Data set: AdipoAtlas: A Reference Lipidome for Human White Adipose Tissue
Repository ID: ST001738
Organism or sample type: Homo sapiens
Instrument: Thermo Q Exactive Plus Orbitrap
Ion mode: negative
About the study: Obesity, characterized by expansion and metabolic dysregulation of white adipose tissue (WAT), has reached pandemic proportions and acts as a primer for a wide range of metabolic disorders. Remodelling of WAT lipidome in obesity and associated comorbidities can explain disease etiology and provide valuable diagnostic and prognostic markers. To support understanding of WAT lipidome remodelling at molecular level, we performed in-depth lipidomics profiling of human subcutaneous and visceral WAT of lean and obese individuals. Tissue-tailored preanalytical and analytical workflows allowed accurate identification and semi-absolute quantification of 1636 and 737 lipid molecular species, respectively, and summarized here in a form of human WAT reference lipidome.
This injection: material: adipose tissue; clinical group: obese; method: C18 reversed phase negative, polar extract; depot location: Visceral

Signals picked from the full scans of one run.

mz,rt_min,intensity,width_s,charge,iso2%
768.554,17.97,1.3e5,13,1,19
775.549,17.97,6.7e4,13,1,-
801.612,18.01,3.9e5,15,-,-
717.526,18.01,2.9e5,11,-,-
922.578,18.01,2.4e5,13,-,-
940.549,18.01,1.6e5,27,-,-
924.585,18.01,4.0e4,13,-,-
716.523,18.03,7.4e5,11,-,-
742.539,18.03,4.7e5,11,1,8
184.007,18.03,1.7e5,4,-,-
923.581,18.03,1.5e5,12,-,-
226.966,18.03,6.9e4,6,-,-
881.610,18.03,6.7e4,16,1,-
784.510,18.03,6.7e4,9,-,-
990.565,18.03,6.5e4,12,1,-
1008.537,18.03,5.1e4,12,1,-
690.507,18.03,4.4e4,16,-,-
869.599,18.03,3.8e4,18,-,-
736.528,18.07,1.5e5,12,1,14
880.606,18.07,1.2e5,18,-,-
718.529,18.07,7.4e4,11,-,-
184.007,18.11,1.7e5,6,-,-
857.610,18.11,9.0e4,11,-,-
853.643,18.11,4.9e4,26,1,-
788.543,18.11,3.9e4,17,-,-
834.526,18.12,1.5e5,12,1,-
628.551,18.12,9.9e4,12,-,-
902.513,18.12,4.0e4,9,-,-
800.581,18.15,5.7e4,13,-,-
629.555,18.15,4.0e4,9,-,-
798.565,18.16,1.2e5,12,1,-
226.966,18.16,1.1e5,10,-,-
134.865,18.17,6.3e5,17,-,-
104.021,18.17,3.5e4,35,-,-
206.972,18.18,2.8e5,46,-,-
770.569,18.21,4.8e4,4,-,-
596.525,18.24,1.2e5,10,1,9
820.562,18.24,1.1e5,19,1,-
966.565,18.25,2.8e5,20,1,17
184.007,18.25,1.7e5,7,-,-
226.966,18.25,1.3e5,3,-,-
792.575,18.25,1.3e5,16,1,-
960.548,18.25,6.5e4,16,1,20
888.550,18.25,5.2e4,19,1,-
752.550,18.25,5.0e4,11,-,-
1028.536,18.25,4.6e4,17,1,-
134.866,18.26,3.7e5,8,-,-
1034.553,18.26,1.1e5,19,1,-
712.528,18.29,6.7e4,12,-,-
742.539,18.33,6.5e5,12,1,-
750.543,18.33,4.1e5,13,1,-
778.615,18.33,7.6e4,15,-,-
776.560,18.33,6.4e4,12,-,-
818.531,18.34,6.1e4,12,1,-
744.545,18.35,8.4e4,12,-,-
160.976,18.35,8.0e4,21,-,-
811.529,18.35,5.1e4,10,1,-
774.544,18.39,2.4e5,10,1,-
777.612,18.39,1.5e5,16,-,-
629.480,18.39,1.3e5,9,1,-
810.526,18.39,1.0e5,12,-,-
569.534,18.39,7.6e4,9,-,-
654.499,18.39,7.2e4,12,-,-
622.541,18.39,5.0e4,11,1,-
842.531,18.39,3.6e4,8,1,-
190.928,18.41,3.6e4,10,-,-
160.976,18.41,9.1e4,7,-,-
1102.540,18.41,4.2e4,18,-,-
840.607,18.41,3.7e4,22,-,-
655.495,18.42,3.3e5,11,1,9
226.966,18.42,3.2e5,56,-,-
568.530,18.42,1.9e5,10,-,-
620.562,18.43,5.2e4,10,1,-
816.576,18.44,8.1e4,10,-,-
817.579,18.47,3.7e4,13,-,-
239.059,18.50,8.9e4,10,-,-
160.976,18.50,8.8e4,4,-,-
313.078,18.50,5.4e4,9,-,-
594.546,18.51,6.7e5,10,1,8
790.587,18.51,1.5e5,11,1,-
584.517,18.51,7.1e4,10,1,34
992.543,18.51,4.1e4,12,-,-
880.606,18.51,3.7e4,12,-,-
789.611,18.52,1.3e5,15,-,-
924.556,18.52,8.1e4,15,-,-
898.540,18.52,4.2e4,16,-,-
790.615,18.55,6.3e4,13,1,-
762.565,18.56,6.1e5,17,1,11
856.606,18.56,5.4e5,16,1,15
856.568,18.56,2.0e5,15,1,12
830.552,18.56,1.1e5,15,-,-
924.594,18.56,9.8e4,13,1,-
1261.813,18.56,6.4e4,10,1,-
906.583,18.56,4.7e4,13,-,-
818.591,18.57,1.8e5,18,1,-
925.559,18.57,4.4e4,14,-,-
992.581,18.57,3.9e4,16,1,-
838.596,18.59,2.6e5,16,1,-
831.556,18.59,4.3e4,17,-,-
768.515,18.65,2.2e5,12,1,10
768.554,18.65,1.3e5,12,1,-
836.502,18.65,7.4e4,11,1,-
904.490,18.65,4.9e4,10,1,-
674.512,18.66,6.3e4,9,1,-
653.491,18.66,5.3e4,11,-,-
115.920,18.67,3.2e5,43,-,-
159.975,18.67,5.7e4,25,-,-
815.627,18.67,3.9e4,16,1,-
637.504,18.67,3.5e4,12,1,-
728.550,18.69,5.5e4,13,-,-
818.531,18.70,5.1e5,12,1,11
158.975,18.70,4.0e5,43,-,-
681.511,18.70,3.3e5,13,1,9
707.526,18.70,1.8e5,11,1,13
100.933,18.70,1.8e5,31,-,-
886.518,18.70,1.8e5,12,1,-
954.505,18.70,1.0e5,12,-,-
680.515,18.70,7.9e4,15,-,-
706.530,18.70,4.8e4,13,-,-
880.501,18.70,3.7e4,12,-,-
808.502,18.71,3.6e4,12,-,-
116.921,18.74,4.3e4,35,-,-
955.509,18.74,4.1e4,12,-,-
776.559,18.78,2.2e5,13,1,-
816.611,18.78,1.6e5,17,-,-
1235.798,18.78,1.2e5,10,1,38
172.958,18.80,8.2e4,9,-,-
790.596,18.83,5.4e5,21,1,15
764.581,18.83,3.1e5,19,1,11
815.600,18.83,2.3e5,18,-,-
662.572,18.83,1.2e5,11,1,-
858.584,18.83,1.0e5,20,1,-
832.568,18.83,6.2e4,17,1,-
926.571,18.83,4.7e4,18,1,-
678.528,18.83,4.2e4,10,-,-
160.976,18.84,1.1e5,21,-,-
882.584,18.84,8.3e4,18,1,-
582.880,18.85,6.3e4,20,-,-
600.512,18.86,2.2e5,12,1,31
770.570,18.86,6.6e4,29,1,-
256.955,18.86,6.4e4,48,-,-
232.914,18.87,4.1e4,22,-,-
430.928,18.87,4.0e4,20,-,-
442.893,18.88,4.3e4,18,-,-
254.917,18.89,8.1e4,24,-,-
374.906,18.89,6.0e4,19,-,-
308.916,18.89,3.7e4,19,-,-
300.902,18.89,3.7e4,21,-,-
384.935,18.90,3.0e5,25,-,-
452.922,18.90,1.9e5,21,-,-
440.888,18.90,4.6e4,21,-,-
883.626,18.90,4.1e4,15,-,-
317.951,18.90,3.9e4,25,-,-
814.596,18.91,4.4e5,19,-,-
378.918,18.91,3.0e5,46,-,-
446.905,18.91,1.6e5,24,-,-
840.612,18.91,1.4e5,20,1,-
306.919,18.91,1.1e5,21,-,-
322.904,18.91,5.1e4,20,-,-
368.889,18.91,4.7e4,20,-,-
520.910,18.92,1.1e5,18,1,-
588.897,18.92,5.4e4,18,-,-
950.571,18.92,3.8e4,16,-,-
240.928,18.92,3.7e4,21,-,-
238.931,18.94,1.1e5,23,-,-
372.901,18.94,4.1e4,25,-,-
794.531,18.97,2.3e5,11,1,15
514.893,18.97,1.1e5,21,-,-
627.531,18.97,1.0e5,15,-,-
862.518,18.97,9.5e4,10,1,-
882.622,18.97,8.0e4,15,-,-
653.547,18.97,6.9e4,10,1,-
678.559,18.97,5.4e4,10,1,37
690.595,18.97,3.6e4,11,-,-
688.588,18.98,3.1e5,12,-,-
362.941,18.98,1.6e5,46,-,-
628.524,18.98,5.4e4,8,1,-
930.505,18.98,4.5e4,12,1,-
795.573,18.98,4.2e4,10,-,-
704.544,18.98,3.5e4,10,1,-
689.591,19.01,1.5e5,12,-,-
669.511,19.01,3.6e4,10,1,-
857.665,19.02,2.2e5,15,1,-
626.528,19.02,1.8e5,9,-,-
991.633,19.02,1.1e5,13,1,21
794.570,19.02,8.7e4,11,-,-
800.580,19.02,7.7e4,10,1,-
640.552,19.02,4.9e4,9,1,-
1059.621,19.02,4.8e4,12,1,-
714.544,19.02,4.3e4,10,-,-
923.646,19.03,2.6e5,13,1,19
620.562,19.03,3.9e4,9,1,-
967.698,19.05,3.9e4,12,-,-
722.512,19.07,2.1e5,11,1,-
940.679,19.08,1.2e5,11,1,30
748.528,19.08,8.5e4,12,1,-
856.662,19.09,7.3e5,17,-,-
966.694,19.09,6.8e4,11,-,-
1008.666,19.09,3.9e4,10,1,31
608.562,19.12,4.3e4,10,-,-
858.622,19.13,1.3e5,30,-,-
184.007,19.15,1.9e5,54,-,-
816.612,19.15,1.6e5,18,1,-
939.602,19.15,1.2e5,14,1,18
793.599,19.15,4.2e4,13,1,29
871.615,19.16,3.8e5,12,1,13
859.626,19.16,7.0e4,30,1,-
1007.589,19.16,4.9e4,10,1,25
776.559,19.16,4.5e4,8,1,-
609.556,19.18,7.8e4,10,1,-
743.603,19.18,4.8e4,10,1,-
875.581,19.18,4.5e4,18,-,-
795.634,19.18,3.7e4,4,-,-
968.581,19.22,1.9e5,22,-,-
239.059,19.22,6.1e4,10,-,-
313.078,19.22,6.1e4,9,-,-
165.041,19.22,3.7e4,7,-,-
806.591,19.25,6.1e5,18,1,14
900.594,19.25,5.3e5,19,1,18
226.966,19.25,2.0e5,3,-,-
752.559,19.25,2.0e5,12,1,13
969.584,19.25,1.1e5,21,1,7
874.578,19.25,1.0e5,18,-,-
822.578,19.25,5.7e4,19,-,-
962.564,19.25,3.8e4,18,-,-
134.866,19.25,4.1e5,11,-,-
714.544,19.26,5.1e4,12,1,-
897.631,19.27,2.0e5,20,1,-
831.650,19.27,1.7e5,17,-,-
115.021,19.27,8.1e4,45,-,-
801.628,19.27,6.2e4,10,-,-
127.040,19.27,3.6e4,14,-,-
744.554,19.31,8.6e5,12,1,12
800.625,19.31,1.1e5,10,-,-
612.557,19.31,8.6e4,9,1,-
1036.568,19.31,8.1e4,23,1,-
965.618,19.31,7.0e4,24,1,21
880.529,19.31,4.9e4,11,1,-
916.679,19.31,4.9e4,10,1,23
1249.814,19.31,4.1e4,11,1,35
724.528,19.31,3.9e4,8,1,-
812.542,19.32,1.3e5,12,1,-
698.512,19.32,1.2e5,11,1,9
899.637,19.32,3.5e4,15,-,-
1104.556,19.34,3.6e4,25,1,-
135.010,19.36,7.5e4,47,-,-
206.972,19.39,2.7e5,52,-,-
160.976,19.39,1.1e5,25,-,-
676.588,19.39,8.7e4,22,1,14
826.641,19.39,5.0e4,11,-,-
104.021,19.39,4.4e4,31,-,-
105.017,19.43,8.2e4,44,-,-
133.012,19.43,4.1e4,41,-,-
1033.605,19.45,4.0e4,18,-,-
158.978,19.47,8.9e5,75,-,-
875.685,19.51,5.9e4,15,1,-
778.575,19.52,2.3e5,11,1,15
624.557,19.52,2.0e5,9,1,9
648.593,19.52,5.1e4,13,-,-
846.562,19.52,4.6e4,11,-,-
614.528,19.52,4.4e4,9,-,-
112.987,19.54,5.5e4,8,-,-
716.523,19.56,5.6e4,11,-,-
160.976,19.57,1.6e5,20,-,-
639.520,19.58,1.2e5,9,1,-
629.491,19.58,1.0e5,11,1,-
668.546,19.58,6.4e4,8,1,-
666.539,19.58,4.9e4,9,1,-
651.576,19.60,5.8e4,10,1,-
265.148,19.61,4.0e4,13,-,-
665.536,19.62,1.1e5,8,-,-
655.507,19.63,1.2e5,10,1,-
115.920,19.63,4.3e5,30,-,-
682.530,19.63,8.4e4,15,-,-
116.921,19.63,6.4e4,22,-,-
310.931,19.64,5.7e5,40,-,-
683.526,19.64,3.9e5,15,1,-
100.933,19.64,2.8e5,30,-,-
709.542,19.64,1.4e5,16,1,13
650.572,19.64,1.2e5,12,-,-
766.538,19.64,1.1e5,9,-,-
712.552,19.64,8.1e4,16,1,-
658.517,19.64,7.4e4,11,-,-
872.682,19.64,4.4e4,9,1,-
708.546,19.64,4.3e4,15,-,-
248.900,19.64,3.9e4,38,-,-
453.926,19.65,4.3e4,32,-,-
394.891,19.65,3.8e4,35,-,-
384.874,19.65,3.5e4,31,-,-
139.007,19.67,3.4e5,524,-,-
527.446,19.67,2.6e5,8,1,6
596.562,19.67,1.1e5,9,1,-
293.176,19.67,1.0e5,20,-,-
1178.777,19.67,7.9e4,9,1,31
767.542,19.67,4.9e4,9,-,-
210.884,19.67,3.8e4,31,-,-
362.941,19.68,3.3e5,39,-,-
304.914,19.68,9.2e4,43,-,-
440.888,19.68,8.1e4,36,-,-
984.705,19.68,6.8e4,8,1,-
288.936,19.68,6.4e4,38,-,-
364.938,19.68,4.6e4,36,-,-
311.934,19.68,4.1e4,35,-,-
316.887,19.68,3.8e4,37,-,-
322.904,19.69,1.0e5,37,-,-
508.876,19.69,6.7e4,36,-,-
372.901,19.70,5.3e4,40,-,-
385.938,19.70,5.2e4,31,-,-
378.918,19.71,6.0e5,37,1,-
452.922,19.71,5.3e5,34,-,-
430.928,19.71,8.4e4,35,-,-
159.975,19.71,7.5e4,25,-,-
101.934,19.71,4.3e4,21,-,-
363.941,19.71,4.0e4,37,1,-
158.975,19.72,5.7e5,22,-,-
520.909,19.72,3.1e5,32,1,-
514.893,19.72,2.8e5,34,-,-
612.549,19.72,2.8e5,10,1,35
674.609,19.72,9.5e4,14,-,-
639.567,19.72,9.4e4,9,1,-
468.896,19.72,6.3e4,34,-,-
390.891,19.72,6.2e4,34,-,-
458.879,19.72,5.1e4,26,-,-
296.951,19.72,4.9e4,35,-,-
170.944,19.72,4.7e4,25,-,-
644.851,19.72,3.6e4,26,-,-
384.935,19.73,6.8e5,36,-,-
446.905,19.73,3.5e5,35,-,-
582.880,19.73,1.7e5,34,1,-
254.917,19.73,1.3e5,39,-,-
492.898,19.73,4.0e4,23,-,-
164.927,19.74,1.2e5,44,-,-
657.513,19.74,5.9e4,15,-,-
504.864,19.74,5.3e4,22,-,-
424.911,19.74,4.1e4,33,-,-
102.957,19.75,2.8e5,39,-,-
306.919,19.75,2.2e5,37,-,-
129.975,19.75,1.7e5,39,-,-
650.867,19.75,9.6e4,23,1,-
332.922,19.75,6.4e4,35,-,-
300.902,19.75,6.0e4,23,-,-
436.876,19.75,5.8e4,24,-,-
498.915,19.75,5.6e4,21,-,-
675.612,19.75,4.8e4,12,-,-
615.549,19.75,4.7e4,9,-,-
724.872,19.75,4.5e4,21,-,-
166.924,19.75,4.4e4,38,-,-
100.904,19.76,1.5e5,287,-,-
374.906,19.76,1.4e5,23,-,-
656.884,19.76,8.4e4,23,-,-
400.909,19.76,5.0e4,35,-,-
296.890,19.76,3.7e4,22,-,-
136.863,19.76,7.4e5,63,-,-
249.963,19.76,7.8e4,38,-,-
308.916,19.76,7.4e4,37,-,-
240.928,19.76,7.2e4,26,-,-
238.931,19.77,2.2e5,37,-,-
566.903,19.77,4.8e4,14,-,-
588.897,19.78,1.8e5,25,-,-
442.893,19.78,1.2e5,23,-,-
368.889,19.78,8.3e4,22,-,-
576.863,19.78,5.7e4,25,-,-
536.883,19.78,5.0e4,24,-,-
578.868,19.78,5.0e4,20,-,-
376.903,19.78,4.5e4,21,-,-
146.966,19.78,4.2e4,11,-,-
817.643,19.79,4.0e5,17,1,13
104.954,19.79,9.9e4,40,-,-
1263.829,19.79,8.7e4,8,1,30
510.881,19.79,8.2e4,21,-,-
805.644,19.79,6.7e4,12,-,-
718.855,19.79,5.6e4,14,-,-
572.851,19.79,4.4e4,18,-,-
604.871,19.79,4.1e4,19,-,-
953.617,19.79,4.1e4,16,-,-
754.575,19.79,4.0e4,13,-,-
352.912,19.79,3.7e4,22,-,-
656.555,19.79,3.6e4,10,-,-
232.914,19.80,6.6e4,39,-,-
100.905,19.82,1.9e5,320,-,-
664.588,19.82,5.8e5,11,-,-
654.559,19.82,1.2e5,10,-,-
885.630,19.82,8.5e4,16,-,-
666.595,19.82,6.8e4,11,-,-
742.538,19.82,5.0e4,10,-,-
160.976,19.85,1.2e5,3,-,-
796.547,19.86,1.4e5,13,1,-
1152.761,19.86,1.0e5,11,1,-
116.928,19.86,7.5e4,48,-,-
932.521,19.86,3.8e4,10,1,-
665.591,19.87,2.6e5,11,-,-
886.634,19.87,4.4e4,14,1,-
682.583,19.87,4.1e4,9,-,-
846.667,19.87,3.8e4,11,-,-
728.559,19.88,7.4e5,13,1,11
1016.724,19.88,3.0e5,11,1,21
1084.711,19.88,8.9e4,11,1,-
778.575,19.88,7.0e4,11,-,-
702.544,19.88,3.6e4,10,1,-
239.059,19.88,5.1e4,10,-,-
